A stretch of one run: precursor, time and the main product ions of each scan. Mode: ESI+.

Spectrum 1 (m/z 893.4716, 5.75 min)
{120.080;222  129.100;222  136.074;339  159.089;134  183.149;103  185.161;98  199.145;144  199.179;515  216.098;126  217.082;113  226.119;117  227.175;999  228.178;201  269.165;102  284.134;124  317.225;98  326.243;797  327.247;221  376.220;111  397.317;125  425.312;310  426.312;171  475.292;150  489.305;262  560.377;158  588.372;206  599.281;153  599.787;105}

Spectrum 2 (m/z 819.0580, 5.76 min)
{110.070;520  120.080;628  129.103;999  136.078;289  155.081;326  159.089;256  159.109;256  169.095;234  171.112;356  173.128;237  181.098;303  183.147;272  186.077;269  187.108;253  195.111;242  197.130;247  201.123;326  214.124;280  217.082;276  226.118;414  226.152;319  231.097;268  243.137;235  282.145;308  315.165;346  318.163;482  365.190;237  643.349;292}

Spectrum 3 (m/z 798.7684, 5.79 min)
{120.079;648  129.102;718  136.076;218  153.103;398  157.097;176  157.133;203  159.087;185  183.150;182  201.082;223  201.103;370  215.138;473  227.106;235  229.098;492  240.107;176  240.135;246  243.135;953  244.135;241  245.135;223  298.121;352  306.141;175  309.153;175  314.169;999  316.129;356  326.174;195  344.191;220  427.265;183  473.272;189  551.311;181}

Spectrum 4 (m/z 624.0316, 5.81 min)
{393.969;35  413.976;22  455.985;25  475.991;28  477.988;56  540.005;124  558.016;43  622.029;999  624.032;23}

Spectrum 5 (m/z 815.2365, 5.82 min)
{101.072;179  104.053;267  120.080;580  129.101;999  136.075;367  155.082;174  159.078;211  183.150;195  189.088;188  199.073;171  200.103;151  209.092;314  213.088;178  215.140;165  221.130;224  226.117;427  226.153;182  227.105;215  240.134;389  243.141;367  249.124;179  276.169;214  277.117;211  315.165;691  376.186;176  600.300;172  643.358;368  790.928;153}

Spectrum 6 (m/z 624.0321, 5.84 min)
{331.953;21  393.969;32  455.986;29  475.993;27  477.988;50  540.005;114  558.015;47  622.029;999}

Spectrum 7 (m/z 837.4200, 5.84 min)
{110.072;347  120.080;820  129.102;951  131.078;313  132.081;367  136.074;559  155.080;426  169.133;437  183.151;460  185.091;444  187.110;390  201.124;500  213.151;349  226.115;333  226.152;412  228.132;342  229.115;347  240.134;392  242.112;861  258.108;358  272.126;591  278.151;498  313.186;634  340.693;331  341.181;999  353.174;360  470.222;525  557.308;351}

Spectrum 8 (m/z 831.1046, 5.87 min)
{102.054;268  110.070;430  120.079;601  129.101;999  130.109;337  136.078;294  159.090;279  171.112;327  175.119;361  183.111;272  187.075;305  189.086;320  197.128;480  201.124;478  226.118;428  232.079;279  240.134;277  242.148;350  243.135;380  286.135;424  298.144;316  312.164;376  326.104;275  343.163;307  366.177;279  383.160;281  501.272;270  603.279;272}

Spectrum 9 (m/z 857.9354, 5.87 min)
{98.060;270  110.072;413  120.079;610  129.101;999  136.074;297  139.089;254  155.079;307  159.088;283  171.112;287  183.149;283  185.094;273  185.164;228  199.108;270  201.086;295  201.122;592  213.157;476  215.138;263  226.120;358  229.117;266  240.101;250  240.132;338  241.080;285  242.150;281  256.133;303  312.224;393  443.223;271  500.261;266  502.307;281}

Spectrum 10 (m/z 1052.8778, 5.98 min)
{103.052;179  120.079;621  121.084;175  129.101;999  148.057;189  158.092;258  169.096;178  171.115;219  186.087;189  187.144;229  212.101;172  214.155;286  217.132;176  219.149;176  226.117;380  242.152;195  243.140;203  280.163;209  298.178;184  314.152;255  373.170;185  376.182;188  410.175;324  445.241;172  466.238;172  493.268;191  509.234;198  593.822;178}

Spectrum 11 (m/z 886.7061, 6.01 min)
{110.070;278  120.080;576  126.055;229  129.102;423  136.075;649  159.091;376  172.070;178  183.145;176  185.092;196  186.091;186  199.178;736  213.083;209  226.158;321  227.175;999  230.110;188  231.107;209  235.143;244  240.099;190  240.136;209  244.086;209  249.156;209  285.151;225  326.243;399  327.243;183  362.206;197  425.308;265  471.334;229  749.844;215}

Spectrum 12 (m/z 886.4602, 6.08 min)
{120.080;307  129.102;206  136.075;311  159.091;121  171.148;244  185.163;134  199.143;164  199.179;745  213.085;143  226.155;294  227.174;999  228.177;171  235.143;153  284.129;181  326.244;490  327.243;149  362.206;139  383.194;120  385.174;130  397.318;141  425.313;223  471.331;215  578.311;242  578.812;167  642.388;163  749.845;154  750.339;135  773.432;164}

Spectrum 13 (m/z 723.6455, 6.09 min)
{103.056;179  110.070;398  120.080;506  129.101;999  130.066;175  130.103;213  136.075;775  159.090;226  169.095;216  169.131;177  171.072;186  171.114;283  175.120;161  181.094;179  183.111;220  201.123;350  215.138;197  224.100;177  226.122;170  226.156;198  229.117;209  243.128;206  280.137;213  283.135;181  287.098;248  294.175;161  494.275;159  693.866;162}

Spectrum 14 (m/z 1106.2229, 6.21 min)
{110.070;172  120.079;159  129.101;584  144.063;158  159.092;212  171.147;238  199.177;512  200.105;156  213.088;194  226.151;158  227.174;999  244.162;451  263.137;193  281.225;144  284.124;174  326.242;989  327.245;252  358.214;182  390.236;231  425.307;455  475.294;192  515.243;198  546.274;264  560.381;251  588.375;189  928.456;334  929.456;187  1029.501;151}

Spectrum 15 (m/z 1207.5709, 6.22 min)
{104.050;181  120.078;290  129.102;999  136.073;234  138.053;111  166.061;144  197.128;127  204.085;174  217.132;102  244.126;107  257.158;110  260.139;207  299.173;124  314.129;106  319.199;111  357.172;112  373.180;112  439.221;107  450.236;177  457.176;123  476.220;141  529.216;102  559.765;103  581.277;162  694.348;112  709.339;189  955.483;119  978.215;101}

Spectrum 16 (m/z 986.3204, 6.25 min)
{110.073;404  115.083;246  120.080;370  129.100;999  136.075;920  141.100;290  159.090;359  166.061;619  183.113;256  183.150;227  186.084;225  200.104;371  209.139;241  212.101;287  220.107;329  226.118;292  237.134;697  240.132;289  258.144;268  316.131;258  350.215;965  451.266;445  457.274;241  532.783;227  680.835;227  681.314;244  682.858;311  823.426;241}

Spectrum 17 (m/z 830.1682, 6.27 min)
{104.055;157  110.071;231  120.081;442  129.102;999  130.102;177  136.075;534  141.066;184  159.091;341  171.075;187  173.127;179  185.091;195  185.164;275  195.110;250  199.113;165  199.180;298  200.100;157  201.122;420  211.142;184  213.082;195  215.140;199  226.116;221  226.153;197  227.172;179  258.107;209  263.134;182  283.142;248  329.175;182  390.193;189}

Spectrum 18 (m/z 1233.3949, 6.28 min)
{120.080;999  129.099;221  153.101;223  191.116;299  201.075;221  201.105;698  205.095;249  213.082;205  217.079;237  227.103;200  229.099;933  237.132;249  257.124;224  261.161;233  262.119;269  341.144;527  343.122;269  376.167;716  454.224;268  461.250;234  489.249;361  763.916;199  764.410;203  764.904;199  824.426;200  872.464;217  1028.538;241  1043.562;283}

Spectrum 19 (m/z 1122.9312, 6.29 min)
{110.071;170  120.080;999  129.102;198  153.104;189  159.091;250  189.086;140  191.116;199  201.105;365  202.080;169  205.097;169  213.087;248  217.082;239  229.100;469  230.110;283  270.107;225  272.104;154  341.144;280  358.171;155  376.168;493  377.172;152  400.149;160  418.156;160  454.228;135  489.252;252  588.322;160  763.905;176  898.956;180  972.495;285}

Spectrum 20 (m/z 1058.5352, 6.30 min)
{119.049;320  120.081;650  129.101;999  136.074;295  137.077;374  157.097;295  159.087;492  181.100;298  183.147;431  201.123;881  215.140;377  217.078;305  231.117;411  250.121;315  261.163;340  298.137;327  300.157;317  371.194;344  390.196;367  406.157;305  411.182;738  418.186;303  477.250;315  524.269;416  542.275;303  613.320;308  619.336;295  799.385;295}

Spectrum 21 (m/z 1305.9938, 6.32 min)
{120.079;255  129.102;233  130.064;334  132.079;180  136.076;413  159.091;999  173.127;140  186.085;258  200.140;213  201.096;179  202.082;179  205.098;154  227.066;220  233.091;135  244.094;210  250.117;447  272.173;267  273.114;149  274.091;223  278.112;288  279.095;173  285.085;197  300.171;191  330.136;143  392.154;281  505.236;140  702.299;149  718.355;227}

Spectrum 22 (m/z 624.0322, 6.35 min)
{393.970;35  413.975;23  455.985;26  475.992;33  477.989;47  540.006;120  558.015;39  622.030;999  624.032;23}

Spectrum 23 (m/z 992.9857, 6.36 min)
{101.069;181  110.071;150  120.079;486  129.102;999  136.075;374  159.091;323  187.106;371  187.142;151  201.124;145  205.099;164  213.082;145  215.102;297  215.136;186  216.099;183  226.084;201  228.170;153  231.100;193  231.169;253  233.162;310  243.135;191  244.091;194  244.138;184  261.155;164  326.135;180  332.120;149  356.227;333  390.199;188  880.473;151}

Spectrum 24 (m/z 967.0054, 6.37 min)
{102.056;96  120.080;412  129.102;480  136.075;187  159.090;81  171.148;135  187.108;124  199.143;86  199.179;345  201.118;80  213.158;89  227.175;999  228.175;106  231.168;103  235.107;92  244.091;122  261.158;134  312.227;123  326.242;637  327.245;133  397.316;108  425.312;223  444.286;103  475.292;94  489.306;128  560.375;91  588.374;128  967.008;125}

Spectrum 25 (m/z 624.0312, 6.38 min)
{393.970;31  413.976;22  455.987;22  475.992;36  477.988;47  540.005;140  558.015;37  622.030;999}

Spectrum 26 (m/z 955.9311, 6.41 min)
{120.080;899  129.101;999  136.076;460  159.091;455  166.061;248  201.120;191  209.139;177  213.085;360  226.154;296  228.136;201  237.132;793  238.135;314  240.132;179  283.136;183  284.124;261  298.136;251  350.220;203  355.196;246  356.143;248  380.193;215  451.265;278  452.260;176  454.232;215  563.760;188  578.307;323  578.805;258  642.387;186  773.432;202}

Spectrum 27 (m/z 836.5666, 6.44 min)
{104.052;149  110.071;396  120.080;552  129.102;999  136.075;681  159.090;407  166.059;213  169.095;171  171.112;131  173.090;120  181.097;122  186.087;117  187.143;118  189.085;153  199.106;174  201.120;157  209.091;120  213.085;260  215.138;133  226.154;291  237.134;363  259.093;167  284.126;181  350.220;229  355.200;120  399.237;138  471.328;171  773.431;145}

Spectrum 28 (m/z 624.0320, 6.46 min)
{393.970;35  413.976;23  415.971;25  455.986;31  475.993;27  477.988;59  540.005;133  558.016;44  622.030;999  624.032;20}

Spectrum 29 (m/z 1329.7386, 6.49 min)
{101.070;280  103.053;205  110.070;353  120.079;999  121.084;227  129.101;779  136.074;679  143.117;209  157.096;229  189.122;449  191.115;359  201.120;229  226.116;196  284.121;861  285.127;190  631.820;200  632.066;212  656.590;267  656.844;213  684.603;223  684.861;318  685.105;217  730.890;380  731.131;290  913.139;220  973.844;205  974.182;246  974.843;221}

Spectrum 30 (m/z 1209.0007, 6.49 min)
{110.070;373  120.080;999  129.101;832  136.074;454  185.090;219  185.164;185  189.124;388  191.118;249  200.140;158  201.122;174  219.109;163  226.118;197  226.153;184  231.095;234  266.158;262  284.122;707  628.330;160  631.818;197  656.333;311  656.585;168  656.831;159  677.863;175  684.856;179  685.105;237  730.889;224  842.091;170  912.473;184  912.803;153}

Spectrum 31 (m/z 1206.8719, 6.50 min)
{101.068;150  110.071;213  120.079;999  129.101;487  132.100;141  136.074;409  141.099;151  143.116;154  185.091;158  189.120;316  191.115;162  201.122;228  219.112;247  226.117;231  226.154;174  284.121;377  397.206;191  631.816;208  649.342;195  649.590;148  656.581;229  677.852;136  684.614;145  684.860;177  685.103;157  713.118;196  730.890;199  974.167;151}

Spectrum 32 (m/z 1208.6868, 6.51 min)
{102.052;229  110.069;258  115.084;169  119.047;172  120.078;816  129.101;999  136.073;754  173.126;175  185.125;186  189.120;202  191.115;194  201.117;264  203.099;191  211.142;227  219.109;172  226.113;292  226.151;177  240.096;187  266.156;207  284.118;579  369.208;208  397.198;206  656.332;274  656.581;189  656.837;205  685.104;317  730.874;177  731.133;224}

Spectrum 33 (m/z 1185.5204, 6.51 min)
{101.068;185  102.053;222  110.070;252  120.079;999  129.100;777  132.099;233  136.074;484  185.163;282  189.123;280  191.114;196  201.119;183  203.097;288  219.110;185  226.116;218  226.153;249  231.100;209  284.120;419  302.200;198  324.126;205  397.198;192  656.331;260  656.588;242  657.082;223  677.850;287  684.603;192  684.852;352  685.105;247  730.877;229}

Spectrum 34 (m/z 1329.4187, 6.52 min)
{110.070;322  119.048;237  120.079;810  129.100;999  132.100;238  136.073;954  141.100;281  143.114;274  185.089;239  189.120;492  200.100;352  201.117;271  204.083;239  226.111;282  226.153;273  240.094;242  242.146;232  249.157;305  274.088;245  284.119;870  324.125;263  397.201;241  684.853;392  685.102;293  731.134;270  785.420;244  912.467;290  913.136;237}

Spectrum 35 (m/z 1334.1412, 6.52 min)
{101.068;209  110.070;420  120.079;999  129.100;663  132.100;202  136.073;760  169.093;195  171.108;185  183.148;275  189.121;454  200.099;245  200.135;210  203.099;189  211.143;191  284.120;762  347.170;186  649.585;189  656.335;181  677.612;228  684.607;244  684.851;309  685.111;248  730.628;224  730.882;186  731.134;191  785.396;200  912.802;193  913.126;205}

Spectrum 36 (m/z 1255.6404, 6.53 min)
{102.053;303  110.069;398  120.079;620  129.100;999  136.073;805  143.115;332  171.110;296  189.120;493  201.119;279  219.108;249  225.097;265  226.113;221  229.114;186  231.092;291  284.118;432  397.200;279  649.839;189  656.327;274  656.578;219  656.834;225  684.854;277  685.102;193  685.365;183  730.883;183  731.128;259  731.379;204  875.112;216  912.799;193}

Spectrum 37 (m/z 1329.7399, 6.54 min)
{101.071;270  104.052;273  110.071;421  120.079;880  129.100;999  132.101;266  136.074;671  169.094;240  171.110;220  173.126;338  189.122;385  200.103;249  201.120;267  219.111;330  226.154;234  266.158;206  284.121;869  369.206;260  656.584;392  656.840;308  678.365;222  684.853;329  685.110;326  685.355;342  730.637;267  731.143;312  913.486;376  913.809;222}

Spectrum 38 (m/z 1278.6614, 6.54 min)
{104.053;151  110.070;193  115.084;213  120.079;910  129.101;999  130.102;164  132.100;169  136.074;720  143.119;216  159.072;179  189.120;327  191.118;151  203.099;204  226.119;243  226.152;201  229.115;161  240.098;214  249.156;151  284.121;594  369.208;175  397.209;166  656.337;284  656.833;269  684.857;196  685.100;175  713.380;219  823.507;154  913.135;179}

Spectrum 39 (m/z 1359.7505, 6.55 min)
{110.070;210  120.079;999  129.101;633  136.074;530  143.116;236  183.149;167  189.121;516  191.117;165  201.122;181  204.078;207  215.046;178  226.156;160  231.093;173  244.092;161  284.122;752  302.204;172  324.125;161  369.207;209  649.333;172  656.339;264  656.595;246  684.850;178  685.118;291  712.874;161  731.382;200  785.652;161  842.085;165  974.178;260}

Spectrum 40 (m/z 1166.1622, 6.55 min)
{102.056;197  110.070;600  120.080;812  121.082;246  129.101;999  132.102;256  136.072;598  143.115;298  183.112;276  183.148;275  189.120;302  191.116;291  201.119;227  212.100;226  219.110;264  235.111;307  284.121;807  325.182;208  369.209;209  437.215;212  581.281;221  585.317;211  631.824;294  649.587;217  656.338;267  656.577;466  684.860;246  731.138;273}

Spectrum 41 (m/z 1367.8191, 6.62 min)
{110.071;381  120.081;999  129.102;588  132.102;342  136.074;764  143.117;570  157.133;341  183.148;414  189.122;515  191.116;378  200.099;395  219.111;303  266.158;378  284.124;825  369.211;332  397.207;430  628.945;299  649.840;373  656.839;328  684.856;360  730.644;342  730.896;328  731.129;305  842.431;344  875.118;340  875.462;356  912.482;325  913.149;309}

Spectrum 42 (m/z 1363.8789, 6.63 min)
{120.080;999  129.103;892  132.100;413  136.075;943  143.117;358  171.111;320  183.149;316  185.126;299  189.122;464  199.072;301  201.124;405  219.112;357  245.075;371  249.160;341  284.122;898  285.127;323  369.212;417  656.591;339  656.835;319  678.105;315  712.882;308  730.895;313  731.137;310  804.396;353  912.818;419  950.844;316  973.853;312  974.201;309}

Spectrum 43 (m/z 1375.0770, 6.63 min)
{120.080;999  129.102;505  136.076;790  137.078;200  167.082;165  189.122;401  191.117;165  201.123;339  226.116;147  240.099;217  284.123;514  302.207;170  369.214;161  649.590;183  649.839;148  656.590;146  656.834;200  678.112;220  684.603;190  684.861;219  712.875;141  713.137;166  730.887;189  731.136;145  912.473;229  912.817;243  913.149;148  974.522;216}

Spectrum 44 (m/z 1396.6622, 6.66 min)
{104.052;204  110.071;416  120.079;828  129.101;727  136.075;539  143.117;263  171.112;200  189.124;585  191.116;377  200.103;371  201.126;259  204.081;200  240.097;260  242.150;287  249.164;221  258.106;206  284.124;999  370.202;225  649.590;217  656.344;215  684.863;239  713.130;227  713.629;224  730.907;240  731.141;377  875.120;205  913.159;263  974.519;294}

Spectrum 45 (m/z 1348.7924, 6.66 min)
{110.072;252  120.080;999  129.101;600  132.101;282  136.075;786  143.117;360  157.133;207  185.091;207  189.122;321  201.120;204  219.115;254  231.100;300  240.095;236  244.091;230  249.159;261  266.157;240  284.125;795  324.123;197  369.209;306  684.856;367  702.617;217  730.636;287  730.888;275  912.810;294  913.141;221  950.838;227  974.184;252  974.528;232}

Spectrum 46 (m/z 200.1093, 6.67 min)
{75.017;84  89.954;79  96.939;85  101.950;50  106.066;225  107.076;210  108.046;145  109.054;999  110.057;160  110.924;64  112.931;70  131.978;52  132.047;59  138.956;54  141.075;97  141.127;77  153.075;55  156.083;113  158.068;70  162.095;53  165.068;137  166.983;77  167.075;57  168.082;117  180.089;97  184.029;72  185.086;64  200.110;314}

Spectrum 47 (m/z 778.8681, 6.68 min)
{110.073;419  119.051;171  120.082;404  129.103;999  130.068;305  130.106;156  132.082;129  136.078;662  141.102;137  157.099;202  159.094;557  167.084;203  169.065;135  171.114;135  183.151;148  185.093;246  187.109;164  213.091;175  223.110;254  244.134;135  251.150;129  262.120;140  270.185;160  286.144;154  329.189;135  357.183;155  397.244;128  500.237;129}

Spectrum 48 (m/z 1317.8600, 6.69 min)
{110.072;272  120.082;999  129.104;743  132.104;213  136.077;566  137.082;183  141.105;181  157.133;192  167.086;189  171.115;212  189.126;314  191.117;175  200.104;192  212.146;185  226.122;289  226.159;197  266.165;230  284.128;635  285.134;205  302.214;207  324.135;181  656.352;206  677.878;237  684.619;264  684.875;253  713.139;185  875.138;175  912.828;196}

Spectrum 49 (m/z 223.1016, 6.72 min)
{121.031;126  149.027;999  150.030;114}

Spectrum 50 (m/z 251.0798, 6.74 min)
{93.032;84  102.993;180  117.000;96  120.060;94  121.008;114  130.013;148  148.996;97  149.026;999  149.065;84  150.032;160  151.983;100  158.015;106  159.006;138  160.991;90  164.009;90  166.001;87  166.978;87  172.991;84  177.055;86  178.981;155  179.996;108  195.011;94  204.978;82  207.034;86  212.994;87  216.982;87  221.970;103  223.011;186}

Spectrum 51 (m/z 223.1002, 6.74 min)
{121.031;108  149.026;999  150.030;133}

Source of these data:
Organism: Homo sapiens
Mass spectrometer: maXis
Material: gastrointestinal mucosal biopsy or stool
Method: aqueous extract, maXis
Title: Human dataset
Tags: Human, Gastrointestinal tract
